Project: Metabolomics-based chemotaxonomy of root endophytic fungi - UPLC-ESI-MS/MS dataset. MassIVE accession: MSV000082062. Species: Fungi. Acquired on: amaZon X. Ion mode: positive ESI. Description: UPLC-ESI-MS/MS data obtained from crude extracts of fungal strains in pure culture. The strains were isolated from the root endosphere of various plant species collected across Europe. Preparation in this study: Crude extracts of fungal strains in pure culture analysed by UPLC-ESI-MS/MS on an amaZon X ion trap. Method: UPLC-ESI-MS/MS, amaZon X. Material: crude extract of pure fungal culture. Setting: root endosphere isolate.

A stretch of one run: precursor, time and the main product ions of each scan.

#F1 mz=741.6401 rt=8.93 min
260.067 , 62
265.057 , 31
510.204 , 43
517.166 , 52
518.145 , 43
668.415 , 54
669.262 , 25
712.174 , 44
713.274 , 28
721.366 , 39
722.393 , 51
723.295 , 100
724.309 , 53
725.392 , 41

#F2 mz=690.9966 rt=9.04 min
366.949 , 11
432.944 , 28
433.937 , 6
437.155 , 10
438.165 , 11
450.950 , 100
451.965 , 28
452.958 , 6
466.939 , 20
637.185 , 14
655.204 , 32
656.164 , 13
673.223 , 34
674.213 , 15

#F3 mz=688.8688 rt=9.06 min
352.125 , 9
366.891 , 12
432.936 , 29
437.194 , 31
438.168 , 16
439.090 , 5
450.923 , 100
466.963 , 17
585.100 , 6
637.189 , 9
655.178 , 21
671.275 , 6
672.354 , 13
673.165 , 20

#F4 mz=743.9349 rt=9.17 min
262.067 , 100
263.072 , 11
447.131 , 4
494.212 , 8
519.156 , 60
520.170 , 23
670.358 , 32
671.393 , 13
672.373 , 5
683.380 , 6
725.483 , 11
726.427 , 5

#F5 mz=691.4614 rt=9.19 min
366.944 , 13
432.893 , 20
433.954 , 12
438.172 , 8
450.923 , 100
451.928 , 36
466.950 , 19
569.095 , 8
585.121 , 8
637.179 , 18
655.200 , 36
656.232 , 17
673.228 , 45
674.212 , 13

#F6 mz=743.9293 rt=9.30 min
262.081 , 100
263.075 , 11
494.134 , 9
519.176 , 47
520.126 , 31
521.169 , 9
670.376 , 55
671.322 , 26
682.261 , 9
724.377 , 17
725.239 , 20
725.493 , 9
726.326 , 47
727.211 , 50

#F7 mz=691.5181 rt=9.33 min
366.918 , 13
432.904 , 17
438.182 , 31
439.170 , 22
450.946 , 100
451.954 , 27
469.108 , 12
637.172 , 21
655.248 , 35
656.172 , 12
671.294 , 14
672.303 , 17
673.234 , 52
674.266 , 25

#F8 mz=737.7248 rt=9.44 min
437.105 , 8
497.131 , 28
498.116 , 9
659.393 , 16
660.382 , 10
661.359 , 7
691.334 , 19
692.386 , 10
701.325 , 11
702.332 , 6
718.444 , 12
719.402 , 100
720.364 , 52
721.304 , 18

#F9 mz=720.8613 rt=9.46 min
480.111 , 7
632.278 , 20
641.364 , 13
642.334 , 6
650.272 , 4
666.384 , 7
667.334 , 5
684.371 , 53
685.346 , 29
686.317 , 12
701.330 , 7
702.372 , 100
703.305 , 49
704.346 , 15

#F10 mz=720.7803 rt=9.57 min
480.134 , 11
632.307 , 11
641.334 , 9
642.316 , 5
666.367 , 8
667.313 , 4
684.361 , 57
685.335 , 26
686.378 , 8
701.294 , 7
702.345 , 100
703.338 , 47
704.373 , 9

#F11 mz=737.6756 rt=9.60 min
437.094 , 10
497.093 , 17
498.114 , 8
659.366 , 17
691.339 , 19
692.362 , 13
701.346 , 14
704.313 , 14
705.375 , 8
717.433 , 9
718.371 , 36
719.358 , 100
720.381 , 42
721.305 , 15

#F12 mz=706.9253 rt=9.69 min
449.032 , 20
467.053 , 29
481.100 , 24
547.208 , 35
567.204 , 24
653.294 , 58
669.305 , 20
670.348 , 31
671.309 , 100
672.301 , 36
687.353 , 66
688.316 , 89
689.301 , 96
690.303 , 26

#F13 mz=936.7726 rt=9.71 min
890.595 , 8
891.625 , 5
916.700 , 15
917.610 , 19
918.604 , 100
919.520 , 66
920.525 , 24
934.600 , 5

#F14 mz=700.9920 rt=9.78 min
220.066 , 13
362.985 , 6
378.944 , 5
405.165 , 5
423.081 , 5
451.072 , 9
463.126 , 10
464.107 , 5
481.106 , 100
482.109 , 79
483.099 , 16
682.225 , 7
683.304 , 12
684.399 , 15

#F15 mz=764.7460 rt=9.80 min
464.112 , 10
616.284 , 17
668.362 , 21
669.318 , 12
686.363 , 53
687.362 , 35
705.378 , 11
728.398 , 99
729.385 , 50
730.394 , 10
745.386 , 19
746.379 , 100
747.337 , 44
748.359 , 10

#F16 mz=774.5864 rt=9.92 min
446.158 , 5
594.283 , 14
595.245 , 4
612.313 , 8
755.394 , 6
756.363 , 100
757.321 , 47
758.332 , 7
772.434 , 6

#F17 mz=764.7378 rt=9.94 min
635.222 , 56
659.321 , 25
669.333 , 50
686.375 , 37
687.350 , 81
705.363 , 94
706.369 , 23
728.391 , 87
729.373 , 52
730.326 , 28
745.315 , 54
746.378 , 100
747.412 , 61
748.314 , 31

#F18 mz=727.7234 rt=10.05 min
218.076 , 46
244.067 , 27
246.111 , 66
247.057 , 12
265.045 , 92
266.034 , 16
422.110 , 19
466.141 , 92
467.150 , 18
493.224 , 12
510.187 , 100
511.184 , 28
710.243 , 11
711.292 , 17

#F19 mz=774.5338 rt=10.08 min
260.101 , 9
551.141 , 9
697.207 , 47
714.353 , 10
715.197 , 60
737.259 , 16
739.177 , 15
741.189 , 8
742.309 , 15
755.268 , 47
756.337 , 69
757.302 , 100
758.368 , 21
772.409 , 10

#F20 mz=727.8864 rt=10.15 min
218.094 , 29
244.069 , 14
246.067 , 31
247.131 , 5
265.039 , 51
266.025 , 7
293.024 , 13
422.205 , 7
466.119 , 38
467.108 , 14
510.205 , 100
511.184 , 35
710.210 , 5
711.322 , 28

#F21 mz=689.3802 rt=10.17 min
449.088 , 25
450.074 , 11
467.088 , 25
471.166 , 13
525.140 , 25
603.263 , 14
605.256 , 30
653.318 , 31
654.322 , 16
669.350 , 15
670.341 , 25
671.289 , 100
672.318 , 36
673.300 , 18

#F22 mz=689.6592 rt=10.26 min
449.040 , 28
450.052 , 10
467.050 , 31
509.163 , 16
525.190 , 25
526.165 , 10
603.226 , 18
605.244 , 43
606.240 , 12
615.240 , 11
653.342 , 39
654.340 , 19
671.293 , 100
672.302 , 42

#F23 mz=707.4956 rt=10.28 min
302.960 , 28
449.063 , 18
465.069 , 31
467.046 , 13
483.048 , 100
484.083 , 26
653.292 , 19
670.392 , 18
671.300 , 50
672.309 , 21
687.354 , 16
688.333 , 31
689.310 , 60
690.346 , 26

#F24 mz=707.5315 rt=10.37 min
449.049 , 21
451.058 , 24
465.041 , 22
483.067 , 89
484.031 , 26
670.315 , 36
671.270 , 56
672.332 , 28
673.398 , 32
687.343 , 31
688.328 , 95
689.326 , 100
690.349 , 39
691.328 , 34

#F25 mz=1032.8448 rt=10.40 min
542.152 , 40
543.171 , 11
560.177 , 41
561.176 , 9
994.465 , 7
995.463 , 7
996.495 , 11
997.495 , 8
1012.622 , 35
1013.551 , 28
1014.505 , 100
1015.491 , 52

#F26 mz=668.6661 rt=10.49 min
420.124 , 41
422.161 , 89
432.079 , 17
433.254 , 13
434.122 , 24
448.013 , 22
449.132 , 30
450.126 , 100
451.149 , 22
622.349 , 12
639.377 , 16
640.425 , 44
650.256 , 12
652.371 , 17

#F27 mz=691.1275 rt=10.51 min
410.208 , 20
449.079 , 16
451.053 , 46
452.083 , 12
454.237 , 15
467.085 , 17
653.277 , 10
655.349 , 60
656.312 , 22
660.479 , 9
671.362 , 22
672.357 , 14
673.324 , 100
674.329 , 42

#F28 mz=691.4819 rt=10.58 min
449.084 , 40
450.058 , 13
451.040 , 39
452.052 , 13
467.048 , 32
468.075 , 8
643.367 , 9
655.332 , 30
656.309 , 14
671.360 , 20
672.350 , 13
673.335 , 100
674.322 , 43
675.350 , 8

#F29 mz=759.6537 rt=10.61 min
493.040 , 14
511.049 , 25
519.050 , 22
520.059 , 11
525.045 , 8
631.204 , 8
713.305 , 13
723.241 , 33
724.240 , 14
731.314 , 12
740.410 , 10
741.321 , 100
742.318 , 59
743.272 , 17

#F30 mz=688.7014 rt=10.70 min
436.161 , 13
437.149 , 32
438.137 , 22
449.030 , 28
451.035 , 24
454.163 , 16
467.058 , 25
642.361 , 19
653.298 , 17
654.268 , 15
669.362 , 13
670.361 , 22
671.314 , 100
672.319 , 38

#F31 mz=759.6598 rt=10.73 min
524.144 , 9
527.168 , 7
609.147 , 7
715.387 , 7
723.229 , 22
724.231 , 10
727.447 , 16
728.410 , 28
729.356 , 10
740.444 , 9
741.298 , 61
742.352 , 38
743.319 , 100
744.322 , 12

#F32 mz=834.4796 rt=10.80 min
422.145 , 25
423.192 , 8
448.158 , 12
449.170 , 5
450.142 , 100
451.147 , 33

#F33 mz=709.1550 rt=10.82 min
451.092 , 19
452.112 , 7
469.074 , 31
470.130 , 10
493.202 , 7
655.286 , 6
671.329 , 16
672.297 , 8
673.333 , 56
674.329 , 26
689.349 , 45
690.294 , 21
691.319 , 100
692.343 , 36

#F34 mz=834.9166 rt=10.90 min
422.142 , 32
448.093 , 11
449.170 , 16
450.150 , 100
451.188 , 30
452.241 , 7
756.347 , 6
774.384 , 12
803.269 , 8
815.408 , 23
816.420 , 13
816.571 , 6
817.399 , 35
818.393 , 22

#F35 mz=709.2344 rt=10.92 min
451.068 , 23
452.048 , 8
469.087 , 26
470.094 , 8
655.308 , 10
671.326 , 9
673.318 , 68
674.328 , 29
689.342 , 31
690.271 , 11
691.368 , 100
692.326 , 40
693.298 , 9
707.407 , 13

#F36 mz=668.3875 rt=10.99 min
191.112 , 6
201.049 , 11
219.064 , 77
220.037 , 14
448.171 , 12
638.481 , 13
639.473 , 6
640.444 , 100
641.415 , 48
642.441 , 12
650.413 , 6

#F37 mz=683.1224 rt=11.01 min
219.012 , 72
419.114 , 13
420.171 , 15
447.281 , 15
448.174 , 38
464.168 , 18
638.348 , 26
639.476 , 23
654.392 , 100
655.372 , 36
656.324 , 33
664.409 , 20
666.391 , 41
666.606 , 24

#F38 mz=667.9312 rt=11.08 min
201.054 , 13
219.042 , 100
220.034 , 15
446.070 , 8
447.329 , 5
448.147 , 4
552.269 , 4
638.451 , 50
639.411 , 17
640.430 , 37
641.432 , 20
648.430 , 5

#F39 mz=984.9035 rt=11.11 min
463.068 , 6
667.333 , 4
685.307 , 13
686.364 , 7
966.675 , 100
967.618 , 69
968.594 , 25

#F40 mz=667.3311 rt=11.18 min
219.047 , 100
420.166 , 25
422.141 , 33
447.075 , 29
448.181 , 25
449.142 , 100
450.158 , 49
464.185 , 30
552.323 , 83
553.375 , 29
623.530 , 24
636.434 , 47
638.422 , 74
640.448 , 66

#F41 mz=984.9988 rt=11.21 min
675.452 , 5
685.358 , 12
686.344 , 6
964.750 , 6
965.761 , 5
966.676 , 100
967.576 , 72
968.624 , 13

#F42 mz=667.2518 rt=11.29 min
201.097 , 22
219.001 , 100
420.125 , 18
422.152 , 39
446.091 , 19
448.203 , 35
623.482 , 34
637.381 , 18
638.402 , 41
639.322 , 23
640.455 , 72
641.483 , 41
647.218 , 18
650.330 , 21

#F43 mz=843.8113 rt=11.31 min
535.135 , 29
536.103 , 10
741.405 , 7
742.352 , 4
759.403 , 100
760.326 , 52
761.364 , 14
825.384 , 5

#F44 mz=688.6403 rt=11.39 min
352.059 , 4
380.077 , 15
381.030 , 5
426.018 , 9
437.138 , 12
438.146 , 7
449.099 , 4
464.059 , 8
602.234 , 4
604.325 , 100
605.294 , 40
606.298 , 8
670.349 , 5
671.321 , 11

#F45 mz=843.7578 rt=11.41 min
535.073 , 18
536.108 , 11
603.161 , 15
759.383 , 100
760.354 , 49
761.356 , 17
773.331 , 11
786.308 , 16
806.359 , 15
807.385 , 15
823.424 , 20
824.421 , 32
825.413 , 62
826.412 , 27

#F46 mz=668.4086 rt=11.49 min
219.011 , 32
220.011 , 22
448.156 , 31
450.147 , 22
464.185 , 25
465.176 , 20
466.132 , 20
623.397 , 100
624.455 , 30
638.432 , 24
640.270 , 23
641.430 , 23
650.394 , 26
652.372 , 31

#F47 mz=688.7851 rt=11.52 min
437.174 , 62
438.148 , 46
449.086 , 19
451.111 , 26
467.110 , 20
468.153 , 22
603.343 , 22
604.290 , 66
605.328 , 44
606.210 , 50
607.280 , 23
670.302 , 61
671.316 , 52
672.310 , 100

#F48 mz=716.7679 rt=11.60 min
454.116 , 17
480.186 , 100
481.150 , 47
493.054 , 12
500.139 , 10
671.308 , 9
672.337 , 21
680.409 , 18
681.328 , 23
689.344 , 23
697.326 , 32
698.339 , 56
699.407 , 86
700.289 , 36

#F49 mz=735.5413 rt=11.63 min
657.343 , 9
673.428 , 12
674.391 , 8
685.326 , 46
686.325 , 14
689.375 , 46
690.357 , 23
699.329 , 15
700.384 , 10
715.462 , 18
716.425 , 20
717.347 , 100
718.341 , 50
719.338 , 7

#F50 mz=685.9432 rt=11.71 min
422.161 , 90
423.140 , 27
424.183 , 6
449.150 , 100
450.120 , 29
451.126 , 5
452.137 , 7
604.271 , 7
654.181 , 10
666.647 , 8

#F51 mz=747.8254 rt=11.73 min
420.155 , 26
421.172 , 8
448.148 , 31
449.142 , 8
463.184 , 15
491.219 , 19
492.203 , 6
689.533 , 8
713.418 , 11
714.402 , 10
717.599 , 14
719.576 , 100
720.541 , 55
721.546 , 14

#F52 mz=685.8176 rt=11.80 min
422.174 , 89
423.140 , 33
424.186 , 6
449.154 , 100
450.144 , 34
451.149 , 5
452.138 , 11
666.653 , 4

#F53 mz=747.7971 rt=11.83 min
420.154 , 24
421.170 , 6
448.142 , 29
449.142 , 10
463.162 , 14
464.142 , 6
491.218 , 11
688.354 , 8
717.676 , 10
719.590 , 100
720.582 , 54
721.540 , 14
730.349 , 9
745.511 , 9

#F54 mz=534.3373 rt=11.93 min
157.022 , 6
216.897 , 9
245.897 , 6
252.116 , 10
260.024 , 100
260.953 , 21
262.117 , 7
265.160 , 6
275.944 , 9
279.991 , 5
378.303 , 8
484.446 , 5
502.131 , 5
514.245 , 8

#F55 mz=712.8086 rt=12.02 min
218.090 , 27
272.979 , 9
477.126 , 13
488.096 , 13
495.101 , 50
496.100 , 17
655.309 , 13
656.371 , 8
667.493 , 100
668.488 , 55
669.468 , 12
682.544 , 12
684.513 , 34
685.554 , 17

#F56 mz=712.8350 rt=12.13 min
218.074 , 55
219.049 , 7
223.076 , 15
272.972 , 8
459.026 , 7
477.068 , 19
488.079 , 11
495.065 , 100
496.098 , 26
627.301 , 10
655.303 , 15
656.322 , 14
667.430 , 11
694.411 , 7

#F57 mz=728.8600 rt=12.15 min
220.051 , 8
259.950 , 4
262.073 , 7
449.165 , 5
466.205 , 4
488.056 , 5
506.123 , 4
508.109 , 11
510.163 , 10
710.353 , 100
711.346 , 59
712.379 , 28

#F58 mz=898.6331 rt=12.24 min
422.155 , 100
423.143 , 24
449.141 , 29
450.142 , 19
459.180 , 9
477.202 , 7
663.389 , 5
665.429 , 16
666.447 , 7
868.683 , 15
869.645 , 8
870.691 , 60
871.638 , 41
872.609 , 12

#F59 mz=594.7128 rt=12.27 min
400.100 , 4
415.150 , 17
416.185 , 5
454.189 , 100
455.176 , 42
456.104 , 7
468.216 , 13
469.195 , 92
470.184 , 25
471.191 , 6

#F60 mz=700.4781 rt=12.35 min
452.240 , 15
453.224 , 5
476.164 , 10
478.186 , 17
479.182 , 6
480.222 , 100
481.172 , 36
482.180 , 6
682.347 , 12
683.371 , 5
